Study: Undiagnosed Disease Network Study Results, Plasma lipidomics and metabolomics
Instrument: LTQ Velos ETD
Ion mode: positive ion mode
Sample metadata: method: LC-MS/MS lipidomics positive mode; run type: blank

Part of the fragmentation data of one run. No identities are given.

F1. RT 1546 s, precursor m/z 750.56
479.5107:0.68 / 507.4846:0.80 / 519.5844:0.15 / 535.5292:0.18 / 690.6392:0.15 / 692.5851:0.25 / 715.5556:0.16 / 731.7016:0.17 / 732.8281:1.00 / 733.7130:0.27

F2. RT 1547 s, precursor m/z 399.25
199.0798:0.15 / 299.1516:1.00 / 381.2914:0.08 / 399.2549:0.17

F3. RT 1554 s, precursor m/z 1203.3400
281.0000:0.37 / 281.9705:0.13 / 340.9728:0.29 / 355.0506:0.73 / 355.9967:0.32 / 429.0648:1.00 / 430.1087:0.53 / 503.0409:0.53 / 504.0766:0.40 / 1186.1141:0.40

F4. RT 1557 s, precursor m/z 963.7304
291.2304:0.22 / 347.2849:0.14 / 655.6030:1.00 / 945.8626:0.26 / 946.8956:0.05

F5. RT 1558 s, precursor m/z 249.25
118.1312:0.29 / 132.1252:1.00 / 231.1495:0.14

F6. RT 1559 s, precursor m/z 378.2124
99.0834:0.22 / 113.1472:0.17 / 115.0565:0.14 / 141.0837:0.12 / 248.2970:0.12 / 290.2939:0.12 / 318.3472:0.31 / 343.2712:0.19 / 360.2093:1.00 / 361.1809:0.61

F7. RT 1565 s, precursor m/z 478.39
99.0437:0.04 / 304.9045:0.22 / 322.9147:0.21 / 360.8391:0.32 / 419.8531:1.00

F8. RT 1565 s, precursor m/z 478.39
360.8683:0.22 / 391.3515:0.16 / 418.2712:0.39 / 419.1248:0.40 / 420.0454:0.22 / 421.1796:0.18 / 443.2308:0.29 / 459.4231:0.17 / 460.3875:0.98 / 461.2818:1.00

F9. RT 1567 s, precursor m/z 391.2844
71.0835:0.19 / 113.0909:0.37 / 149.0049:1.00 / 150.0714:0.47 / 167.0131:0.19 / 261.1136:0.14 / 279.2666:0.41 / 280.1422:0.79 / 374.2723:0.50 / 375.2221:0.35

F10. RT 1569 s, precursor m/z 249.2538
118.1190:0.29 / 132.1392:1.00 / 231.1791:0.12

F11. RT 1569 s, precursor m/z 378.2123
97.1066:0.13 / 99.0876:0.18 / 113.1422:0.19 / 115.0921:0.19 / 248.2942:0.13 / 318.2159:0.30 / 342.4097:0.13 / 343.2711:0.15 / 360.2369:1.00 / 361.1940:0.64

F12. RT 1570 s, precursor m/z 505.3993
417.3942:0.18 / 445.2882:0.42 / 447.3616:0.24 / 459.4218:0.14 / 461.5417:0.12 / 469.4413:0.16 / 486.7812:0.12 / 487.4584:1.00 / 488.3577:0.43 / 496.9767:0.16

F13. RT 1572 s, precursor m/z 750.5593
479.4174:0.21 / 493.5296:0.20 / 507.5842:0.17 / 689.7484:0.15 / 690.6533:0.24 / 692.5584:0.14 / 714.6096:0.19 / 731.9731:0.41 / 732.8209:1.00 / 733.7724:0.19

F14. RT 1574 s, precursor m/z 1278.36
281.0701:0.55 / 341.1100:0.33 / 355.1138:1.00 / 356.1495:0.35 / 429.2007:0.93 / 430.1719:0.51 / 431.1624:0.39 / 503.1748:0.54 / 504.1448:0.33 / 1261.3289:0.44

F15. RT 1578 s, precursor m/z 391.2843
71.0363:0.15 / 149.0339:1.00 / 150.0781:0.47 / 167.0877:0.19 / 261.0600:0.15 / 262.1374:0.20 / 279.2056:0.46 / 280.1634:0.88 / 374.3678:0.40 / 375.3044:0.31

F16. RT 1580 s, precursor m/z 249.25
118.1265:0.29 / 132.1587:1.00 / 231.1607:0.11

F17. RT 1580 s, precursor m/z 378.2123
97.0647:0.48 / 99.0441:0.65 / 101.0592:0.43 / 109.0643:0.34 / 112.0069:0.29 / 113.0601:0.46 / 141.0909:0.43 / 142.0987:0.29 / 190.0879:0.31 / 335.8322:1.00

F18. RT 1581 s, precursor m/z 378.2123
97.1308:0.14 / 99.0732:0.15 / 115.1161:0.16 / 123.1454:0.14 / 157.0894:0.16 / 318.2648:0.22 / 342.1592:0.13 / 343.2714:0.16 / 360.2681:1.00 / 361.2897:0.65

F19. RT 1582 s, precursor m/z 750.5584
479.5281:0.14 / 493.5471:0.14 / 507.5317:0.22 / 689.6923:0.14 / 690.6013:0.20 / 692.7488:0.11 / 715.3865:0.14 / 731.8557:0.31 / 732.8113:1.00 / 733.6014:0.18

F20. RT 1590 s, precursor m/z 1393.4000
540.7574:0.14 / 1088.8239:0.22 / 1192.1742:0.18 / 1308.2133:0.14 / 1319.3943:0.15 / 1328.3130:0.27 / 1333.3054:0.22 / 1334.2654:0.20 / 1374.9999:0.51 / 1376.1327:1.00

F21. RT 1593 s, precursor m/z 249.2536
118.1061:0.32 / 132.1080:1.00 / 231.1440:0.10

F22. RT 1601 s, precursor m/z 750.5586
356.3318:0.07 / 412.4286:0.07 / 507.5500:0.07 / 665.3869:0.06 / 690.4745:0.16 / 692.6899:0.08 / 714.8140:0.16 / 731.7223:0.14 / 732.8094:1.00 / 733.5819:0.15

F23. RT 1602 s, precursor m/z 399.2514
199.0651:0.16 / 299.1181:1.00 / 381.3070:0.07

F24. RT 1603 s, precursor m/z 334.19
97.0668:0.13 / 113.0972:0.16 / 167.1208:0.14 / 169.2035:0.14 / 171.1392:0.21 / 215.1071:0.42 / 274.2298:0.27 / 306.3696:0.14 / 316.1907:0.87 / 317.2313:1.00

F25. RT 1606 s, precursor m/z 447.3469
85.1151:0.30 / 99.1379:0.23 / 141.1234:0.89 / 142.1011:0.43 / 289.2221:0.61 / 290.1709:1.00 / 307.1870:0.18 / 308.2708:0.31 / 430.4373:0.19 / 431.2761:0.17

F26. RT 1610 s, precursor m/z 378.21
99.0415:0.15 / 113.0929:0.16 / 157.0589:0.14 / 195.1401:0.15 / 248.1694:0.17 / 318.1261:0.16 / 343.2403:0.14 / 359.6738:0.14 / 360.3051:1.00 / 361.2374:0.67

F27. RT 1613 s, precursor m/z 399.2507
199.0568:0.16 / 299.1354:1.00 / 381.3302:0.07

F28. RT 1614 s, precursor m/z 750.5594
507.5440:0.09 / 620.4797:0.09 / 665.4031:0.10 / 689.6043:0.13 / 690.5852:0.18 / 692.5597:0.14 / 714.7057:0.14 / 731.8652:0.31 / 732.7893:1.00 / 733.6741:0.22

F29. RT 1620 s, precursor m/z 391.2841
113.0871:0.41 / 148.9638:1.00 / 149.9908:0.57 / 166.9209:0.17 / 261.0563:0.13 / 262.1402:0.21 / 279.1421:0.55 / 280.1648:0.94 / 374.2965:0.47 / 375.2257:0.29

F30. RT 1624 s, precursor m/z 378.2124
99.1180:0.15 / 115.1465:0.14 / 123.0525:0.14 / 157.1548:0.16 / 318.2483:0.26 / 333.2796:0.11 / 334.2736:0.16 / 343.2332:0.16 / 360.2477:1.00 / 361.1732:0.54

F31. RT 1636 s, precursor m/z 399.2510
199.0774:0.15 / 299.1434:1.00 / 381.2827:0.07

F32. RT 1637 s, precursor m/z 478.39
263.9020:0.03 / 304.9046:0.20 / 322.9149:0.23 / 360.8392:0.34 / 419.8529:1.00

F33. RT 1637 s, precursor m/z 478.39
360.8087:0.36 / 417.3834:0.12 / 419.2329:0.21 / 419.9537:0.33 / 421.3211:0.16 / 433.2994:0.14 / 443.3142:0.22 / 459.7027:0.14 / 460.3488:0.84 / 461.3054:1.00

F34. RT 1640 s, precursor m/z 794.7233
495.5057:0.09 / 509.5132:0.07 / 521.5421:0.38 / 523.5193:1.00 / 535.5129:0.16 / 537.5426:0.15 / 549.5000:0.36 / 551.5533:0.17 / 777.7841:0.05 / 794.7267:0.04

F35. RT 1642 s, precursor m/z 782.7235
481.4734:0.03 / 495.4891:0.19 / 509.4764:1.00 / 510.1705:0.04 / 523.5236:0.94 / 537.5034:0.85 / 551.5338:0.25 / 565.5610:0.08 / 763.8823:0.11 / 764.8690:0.07

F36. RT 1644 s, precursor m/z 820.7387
521.4648:0.12 / 523.4719:0.04 / 535.4904:0.08 / 547.5110:0.15 / 549.4836:1.00 / 561.5085:0.03 / 563.5366:0.06 / 575.5057:0.06 / 577.5357:0.07 / 803.7327:0.06

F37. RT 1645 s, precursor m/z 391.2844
71.0954:0.17 / 113.1166:0.38 / 149.0181:1.00 / 150.0334:0.56 / 166.9828:0.21 / 262.1378:0.17 / 279.1367:0.51 / 280.1543:1.00 / 374.3111:0.43 / 375.2685:0.29

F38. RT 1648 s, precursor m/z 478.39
304.9047:0.21 / 322.9146:0.18 / 360.8396:0.29 / 419.8533:1.00

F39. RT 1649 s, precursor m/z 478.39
360.8745:0.41 / 417.3735:0.14 / 419.7038:0.58 / 420.4230:0.19 / 421.2639:0.23 / 433.4069:0.10 / 442.3916:0.16 / 443.2843:0.26 / 460.2381:0.97 / 461.2831:1.00

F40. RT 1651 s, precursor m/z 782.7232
495.5163:0.13 / 509.4954:1.00 / 523.5330:0.92 / 537.5420:0.95 / 551.5559:0.16 / 565.5862:0.06 / 763.8942:0.14 / 764.8707:0.08

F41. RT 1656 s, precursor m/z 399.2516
98.9840:0.09 / 101.0960:0.13 / 125.0000:0.05 / 143.0106:0.20 / 199.0732:1.00 / 213.0550:0.18 / 296.2953:0.08 / 299.1621:0.21 / 353.3209:0.05 / 381.3150:0.08

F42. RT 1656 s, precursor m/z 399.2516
199.0669:0.15 / 299.1435:1.00 / 381.3017:0.07

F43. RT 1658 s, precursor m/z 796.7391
495.4722:0.05 / 509.4986:0.25 / 523.5038:0.98 / 524.3041:0.03 / 537.5100:1.00 / 551.5286:0.48 / 565.5316:0.09 / 777.8705:0.06 / 778.7879:0.04

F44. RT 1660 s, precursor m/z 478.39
263.9034:0.03 / 304.9049:0.19 / 322.9148:0.21 / 360.8395:0.32 / 419.8531:1.00

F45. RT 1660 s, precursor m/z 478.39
348.2609:0.13 / 360.8188:0.32 / 418.2961:0.22 / 419.0937:0.38 / 419.9770:0.34 / 421.2005:0.20 / 443.1814:0.15 / 459.7254:0.12 / 460.4562:1.00 / 461.3699:0.91

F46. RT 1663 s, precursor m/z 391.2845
113.1069:0.30 / 149.0364:1.00 / 150.0458:0.48 / 167.0030:0.26 / 262.2197:0.14 / 279.1500:0.56 / 280.1635:0.77 / 332.1105:0.13 / 374.2616:0.45 / 375.3167:0.31

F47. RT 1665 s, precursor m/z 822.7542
521.5070:0.06 / 523.5242:0.60 / 535.5118:0.16 / 537.5350:0.28 / 549.5430:0.95 / 551.5195:1.00 / 563.5417:0.30 / 565.5467:0.11 / 577.5717:0.39 / 805.8192:0.12

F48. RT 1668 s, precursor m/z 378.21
99.0881:0.16 / 113.0809:0.11 / 115.1561:0.16 / 141.1302:0.11 / 157.0234:0.15 / 318.2547:0.33 / 342.2685:0.14 / 343.1656:0.12 / 360.2769:1.00 / 361.1756:0.66

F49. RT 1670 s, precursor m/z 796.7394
495.5046:0.07 / 509.5040:0.05 / 523.5403:1.00 / 537.5302:0.29 / 551.5436:0.56 / 579.5745:0.03

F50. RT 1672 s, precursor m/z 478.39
304.9047:0.18 / 322.9149:0.20 / 360.8395:0.28 / 419.8531:1.00

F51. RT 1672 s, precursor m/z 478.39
360.8925:0.37 / 418.3862:0.20 / 419.1061:0.27 / 420.1003:0.40 / 421.2575:0.25 / 443.3437:0.20 / 459.5144:0.18 / 460.3739:1.00 / 461.3749:1.00 / 469.4321:0.13

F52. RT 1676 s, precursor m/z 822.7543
521.5240:0.04 / 523.5338:0.21 / 535.6333:0.05 / 537.5480:0.12 / 549.5298:0.61 / 551.5477:1.00 / 563.5726:0.09 / 565.5715:0.05 / 577.6100:0.13 / 805.8388:0.06

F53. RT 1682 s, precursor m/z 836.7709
535.5369:0.12 / 537.5479:0.67 / 549.5643:0.39 / 551.5414:0.52 / 563.5687:0.96 / 565.5701:1.00 / 577.5669:0.43 / 579.5978:0.08 / 591.5898:0.09 / 819.8703:0.12

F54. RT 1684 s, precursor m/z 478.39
263.9019:0.05 / 304.9045:0.20 / 322.9150:0.22 / 360.8394:0.30 / 418.8613:0.03 / 419.8534:1.00

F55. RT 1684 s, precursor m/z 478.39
360.8673:0.31 / 418.1950:0.21 / 419.0307:0.41 / 420.0314:0.39 / 421.1696:0.17 / 442.3533:0.11 / 443.3386:0.22 / 459.5177:0.17 / 460.3800:0.85 / 461.2815:1.00

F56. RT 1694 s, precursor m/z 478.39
263.9013:0.05 / 304.9046:0.19 / 322.9147:0.26 / 360.8393:0.31 / 419.8529:1.00

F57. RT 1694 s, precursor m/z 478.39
123.0905:0.11 / 360.8246:0.28 / 391.2553:0.19 / 417.3855:0.11 / 420.1827:0.25 / 421.2279:0.27 / 443.2791:0.35 / 459.3333:0.15 / 460.3561:0.87 / 461.2303:1.00

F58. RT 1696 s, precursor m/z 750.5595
434.3612:0.07 / 665.4482:0.07 / 689.6311:0.07 / 690.4741:0.27 / 692.4929:0.16 / 714.6694:0.07 / 715.5645:0.08 / 731.8866:0.25 / 732.7557:1.00 / 733.5685:0.26

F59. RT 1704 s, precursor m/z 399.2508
199.0829:0.16 / 299.1924:1.00 / 381.3117:0.07

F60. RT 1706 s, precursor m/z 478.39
304.9043:0.18 / 322.9149:0.20 / 360.8396:0.29 / 419.8529:1.00

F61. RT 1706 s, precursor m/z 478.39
360.9062:0.40 / 418.2204:0.14 / 419.1555:0.29 / 420.0299:0.40 / 421.2428:0.36 / 442.3579:0.19 / 443.2635:0.22 / 459.4609:0.13 / 460.4473:0.83 / 461.3793:1.00

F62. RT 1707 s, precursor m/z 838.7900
537.5385:0.23 / 551.5732:0.60 / 565.5796:1.00 / 579.5740:0.22 / 593.6060:0.07

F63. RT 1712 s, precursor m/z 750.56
665.4680:0.09 / 674.2214:0.06 / 674.8736:0.08 / 689.7613:0.10 / 690.5987:0.19 / 692.5448:0.16 / 715.4914:0.07 / 731.9800:0.19 / 732.7608:1.00 / 733.6767:0.16

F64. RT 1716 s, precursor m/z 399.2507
199.0349:0.15 / 299.1573:1.00 / 381.2903:0.08

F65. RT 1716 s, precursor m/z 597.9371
123.0412:0.77 / 181.0841:0.75 / 209.0796:0.64 / 251.1273:0.70 / 283.2629:0.83 / 283.9252:0.60 / 311.2942:1.00 / 364.0060:0.60 / 367.2092:0.60 / 579.5909:0.50

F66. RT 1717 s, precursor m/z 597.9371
311.3665:0.10 / 467.3497:0.13 / 509.3209:0.09 / 521.4665:0.10 / 537.6054:0.27 / 538.4376:0.09 / 539.4094:0.15 / 579.4646:0.32 / 580.4625:0.47 / 581.5749:1.00

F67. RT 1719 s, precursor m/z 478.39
263.9019:0.03 / 304.9041:0.20 / 322.9149:0.21 / 360.8389:0.30 / 419.8528:1.00

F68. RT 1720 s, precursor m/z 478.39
360.8934:0.35 / 417.2938:0.10 / 418.4139:0.22 / 419.2319:0.18 / 420.0806:0.31 / 421.1940:0.26 / 433.3650:0.12 / 443.2947:0.16 / 460.2432:0.67 / 461.3144:1.00

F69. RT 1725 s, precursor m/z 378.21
113.1228:0.10 / 115.0449:0.14 / 157.1896:0.10 / 248.2702:0.13 / 318.2858:0.21 / 336.2033:0.09 / 343.2967:0.14 / 360.2175:1.00 / 361.2174:0.51 / 369.2566:0.09

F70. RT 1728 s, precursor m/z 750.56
620.5047:0.11 / 665.3948:0.14 / 689.6143:0.21 / 690.6408:0.37 / 692.6285:0.21 / 706.5502:0.13 / 715.6496:0.17 / 732.2048:0.49 / 732.9189:1.00 / 733.7287:0.20

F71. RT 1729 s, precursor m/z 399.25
199.0885:0.16 / 299.1869:1.00 / 381.3386:0.09

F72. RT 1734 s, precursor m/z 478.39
304.9041:0.21 / 322.9148:0.20 / 360.8390:0.30 / 419.8527:1.00

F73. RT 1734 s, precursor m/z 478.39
360.9878:0.27 / 393.2424:0.18 / 418.4200:0.48 / 419.2192:0.25 / 420.0325:0.39 / 421.2061:0.38 / 433.3745:0.20 / 443.2943:0.26 / 460.2592:0.92 / 461.2441:1.00

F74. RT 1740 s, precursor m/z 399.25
199.0961:0.16 / 299.2122:1.00 / 381.3224:0.08

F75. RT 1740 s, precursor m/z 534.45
288.9095:0.07 / 304.9031:0.07 / 322.9144:0.08 / 347.9226:0.17 / 415.8602:0.26 / 431.8546:0.07 / 433.8716:0.05 / 474.8722:1.00 / 475.8731:0.24 / 492.8836:0.14

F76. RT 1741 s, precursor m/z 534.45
415.8050:0.26 / 447.2701:0.15 / 449.1222:0.14 / 473.8749:0.39 / 474.9883:0.33 / 476.1004:0.22 / 499.1529:0.23 / 516.3445:0.98 / 517.2479:1.00 / 525.3823:0.26

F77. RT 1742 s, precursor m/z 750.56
620.4724:0.11 / 662.3311:0.10 / 665.3004:0.11 / 690.2084:0.39 / 692.4053:0.33 / 714.5354:0.12 / 715.4221:0.16 / 731.6183:0.14 / 732.6577:1.00 / 733.5394:0.33

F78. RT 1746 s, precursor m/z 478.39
304.9042:0.19 / 322.9148:0.20 / 360.8394:0.30 / 419.8530:1.00

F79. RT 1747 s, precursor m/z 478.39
360.8008:0.28 / 393.2588:0.13 / 418.4223:0.38 / 419.2687:0.26 / 420.1431:0.23 / 421.1690:0.27 / 443.2690:0.16 / 459.2748:0.11 / 460.3504:0.88 / 461.3836:1.00

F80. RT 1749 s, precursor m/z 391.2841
113.1251:0.38 / 114.1289:0.20 / 149.0526:1.00 / 150.0410:0.52 / 167.0121:0.18 / 262.2236:0.17 / 279.1102:0.59 / 280.1958:0.97 / 374.3345:0.57 / 375.3513:0.37

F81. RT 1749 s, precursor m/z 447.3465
141.1294:0.75 / 142.1845:0.41 / 149.0730:0.06 / 289.1444:0.65 / 290.1648:1.00 / 307.3166:0.21 / 308.2015:0.35 / 413.3629:0.08 / 430.2054:0.27 / 431.3504:0.28

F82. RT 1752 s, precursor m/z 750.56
620.4879:0.08 / 665.2311:0.20 / 689.8475:0.15 / 690.6561:0.22 / 692.4695:0.16 / 704.6028:0.08 / 720.5588:0.09 / 731.8380:0.15 / 732.6002:1.00 / 733.4299:0.27

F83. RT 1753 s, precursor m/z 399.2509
199.0430:0.15 / 299.1417:1.00 / 381.2563:0.08

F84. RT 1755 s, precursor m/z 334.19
101.1400:0.19 / 109.1293:0.12 / 113.1448:0.13 / 169.0760:0.20 / 215.0909:0.76 / 274.2247:0.37 / 276.1277:0.17 / 299.1703:0.17 / 316.2238:1.00 / 317.1598:0.90

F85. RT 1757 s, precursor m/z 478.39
263.9014:0.03 / 304.9047:0.17 / 322.9149:0.16 / 360.8392:0.29 / 419.8529:1.00

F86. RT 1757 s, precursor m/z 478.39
347.2312:0.10 / 360.8528:0.23 / 417.4417:0.12 / 419.2811:0.27 / 420.0789:0.23 / 421.1921:0.27 / 442.3759:0.16 / 443.3454:0.13 / 460.2236:0.88 / 461.3656:1.00

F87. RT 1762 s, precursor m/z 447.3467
85.0570:0.34 / 99.0841:0.26 / 141.1332:0.92 / 142.1460:0.54 / 289.1388:0.76 / 290.1779:1.00 / 307.1210:0.20 / 308.2098:0.34 / 430.2364:0.24 / 431.2442:0.28

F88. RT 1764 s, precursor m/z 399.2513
199.0413:0.16 / 299.1389:1.00 / 381.2673:0.08 / 399.2498:0.18

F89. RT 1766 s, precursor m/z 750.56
395.3719:0.10 / 620.4705:0.10 / 665.4355:0.15 / 690.3172:0.45 / 692.5734:0.28 / 706.5247:0.11 / 714.8884:0.15 / 715.6904:0.13 / 732.7476:1.00 / 733.6567:0.36

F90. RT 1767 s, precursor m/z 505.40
417.2986:0.12 / 443.2843:0.07 / 445.2256:0.15 / 446.4365:0.09 / 447.2431:0.12 / 461.2865:0.07 / 463.2923:0.06 / 478.2880:0.07 / 487.3006:1.00 / 488.2729:0.28

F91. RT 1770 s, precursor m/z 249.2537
118.1333:0.29 / 132.1154:1.00 / 231.1822:0.08

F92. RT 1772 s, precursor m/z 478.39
263.8990:0.05 / 304.9041:0.20 / 322.9149:0.19 / 360.8398:0.29 / 419.8532:1.00

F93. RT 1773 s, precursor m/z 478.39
360.9342:0.19 / 418.5142:0.24 / 419.2497:0.22 / 420.1267:0.30 / 421.2249:0.25 / 436.8356:0.14 / 443.2872:0.34 / 459.3707:0.19 / 460.3474:0.89 / 461.2910:1.00

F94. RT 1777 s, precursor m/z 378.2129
95.0857:0.34 / 97.0650:0.55 / 99.0437:0.61 / 113.0604:0.35 / 115.0749:0.46 / 123.0806:0.43 / 271.0913:0.33 / 335.8305:1.00 / 357.3507:0.32 / 360.1103:0.42

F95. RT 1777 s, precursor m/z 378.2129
97.0866:0.18 / 99.1234:0.21 / 115.1535:0.14 / 248.1421:0.11 / 318.2132:0.26 / 320.1573:0.12 / 334.1611:0.13 / 343.2497:0.16 / 360.2746:1.00 / 361.2205:0.73

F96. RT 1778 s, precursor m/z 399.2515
199.0369:0.16 / 299.1463:1.00 / 381.2673:0.08

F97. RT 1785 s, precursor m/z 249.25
118.1347:0.28 / 132.1625:1.00 / 231.1500:0.08

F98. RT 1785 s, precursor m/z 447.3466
85.0553:0.30 / 99.1348:0.28 / 141.1044:1.00 / 142.1327:0.59 / 289.1487:0.78 / 290.1452:0.99 / 307.2042:0.19 / 308.1970:0.31 / 430.3622:0.27 / 431.3106:0.30

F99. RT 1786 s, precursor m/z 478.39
97.0647:0.03 / 263.9033:0.03 / 304.9038:0.22 / 322.9147:0.24 / 360.8392:0.39 / 418.8563:0.03 / 419.8528:1.00

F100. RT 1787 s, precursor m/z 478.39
360.8074:0.24 / 391.3196:0.13 / 405.2786:0.11 / 418.4057:0.35 / 419.3634:0.42 / 421.3752:0.15 / 433.4671:0.13 / 443.2762:0.19 / 460.2881:0.89 / 461.3987:1.00

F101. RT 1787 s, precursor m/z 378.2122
97.0647:0.73 / 99.0436:0.87 / 113.0598:0.64 / 123.0809:0.68 / 149.9543:0.48 / 214.9040:0.54 / 230.8641:0.49 / 335.8333:1.00 / 360.2208:0.98 / 360.3341:0.53

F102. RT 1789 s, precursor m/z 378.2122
97.1113:0.16 / 115.1382:0.18 / 123.1623:0.13 / 157.0971:0.17 / 316.2819:0.13 / 318.2681:0.30 / 320.3109:0.17 / 343.2477:0.18 / 360.2264:1.00 / 361.1923:0.78

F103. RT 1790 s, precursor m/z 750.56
620.3724:0.14 / 665.2629:0.26 / 676.4304:0.15 / 689.5478:0.17 / 690.4506:0.49 / 692.5632:0.21 / 706.4379:0.13 / 715.4881:0.15 / 732.6406:1.00 / 733.5076:0.41

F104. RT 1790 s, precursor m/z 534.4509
288.9095:0.43 / 300.9101:0.20 / 304.9040:0.12 / 322.9146:0.11 / 347.9231:0.27 / 356.8487:0.11 / 415.8597:0.38 / 474.8720:1.00 / 475.8736:0.24 / 492.8827:0.18

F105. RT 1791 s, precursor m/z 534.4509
415.7797:0.16 / 449.2343:0.16 / 473.6633:0.14 / 474.4113:0.15 / 475.0724:0.22 / 476.1667:0.18 / 499.2759:0.21 / 516.3972:0.68 / 517.3024:1.00 / 525.5512:0.35

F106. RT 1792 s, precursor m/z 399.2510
199.0692:0.15 / 299.1741:1.00 / 381.2897:0.07

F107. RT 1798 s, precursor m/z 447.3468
99.1197:0.24 / 141.1186:0.86 / 142.1272:0.45 / 289.1617:0.66 / 290.1758:1.00 / 307.2330:0.15 / 308.2491:0.27 / 388.3328:0.06 / 430.2817:0.23 / 431.2584:0.22

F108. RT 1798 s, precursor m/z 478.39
97.0646:0.03 / 99.0442:0.03 / 263.9005:0.04 / 304.9046:0.21 / 322.9150:0.23 / 360.8398:0.33 / 419.8531:1.00

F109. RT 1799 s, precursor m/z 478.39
360.6873:0.19 / 393.1918:0.11 / 418.2807:0.26 / 419.1689:0.20 / 420.0895:0.22 / 421.1694:0.25 / 433.3458:0.16 / 443.2655:0.25 / 460.3754:0.90 / 461.3015:1.00

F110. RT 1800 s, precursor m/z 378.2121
95.0854:0.59 / 97.0645:0.74 / 99.0443:1.00 / 138.9566:0.44 / 149.8832:0.46 / 169.0118:0.45 / 199.0341:0.41 / 335.8304:0.98 / 360.1127:0.54 / 360.2919:0.67

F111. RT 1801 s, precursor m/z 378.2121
99.0562:0.25 / 111.1193:0.20 / 113.1050:0.17 / 115.1299:0.22 / 157.1155:0.14 / 248.2108:0.21 / 318.2391:0.38 / 359.6613:0.19 / 360.3371:1.00 / 361.2458:0.63

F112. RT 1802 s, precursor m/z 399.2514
199.0522:0.16 / 299.1499:1.00 / 381.2832:0.08

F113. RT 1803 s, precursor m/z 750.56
562.3256:0.13 / 620.3463:0.17 / 665.4312:0.21 / 690.0469:0.17 / 690.7787:0.26 / 692.4628:0.21 / 706.1970:0.10 / 731.9766:0.17 / 732.7492:1.00 / 733.6608:0.28

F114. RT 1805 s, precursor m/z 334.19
97.1357:0.15 / 99.0234:0.18 / 101.1200:0.28 / 114.9574:0.14 / 215.1648:0.64 / 274.1281:0.23 / 288.2456:0.15 / 299.2048:0.18 / 316.2047:1.00 / 317.2122:0.54

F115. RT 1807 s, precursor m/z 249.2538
118.1068:0.29 / 132.1262:1.00 / 231.1332:0.10

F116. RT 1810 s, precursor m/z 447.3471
99.0940:0.20 / 141.0956:0.88 / 142.0870:0.43 / 149.0359:0.09 / 289.0826:0.54 / 290.1476:1.00 / 307.2155:0.15 / 308.1427:0.25 / 430.3302:0.19 / 431.1969:0.22

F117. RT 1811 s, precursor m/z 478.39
97.0646:0.04 / 99.0438:0.03 / 263.9036:0.04 / 304.9044:0.21 / 322.9151:0.19 / 360.8395:0.28 / 419.8532:1.00

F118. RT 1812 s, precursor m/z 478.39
360.9175:0.23 / 391.2318:0.16 / 393.0319:0.13 / 418.2171:0.30 / 419.0701:0.31 / 420.0496:0.28 / 421.1153:0.29 / 443.1827:0.29 / 460.3446:0.84 / 461.2622:1.00
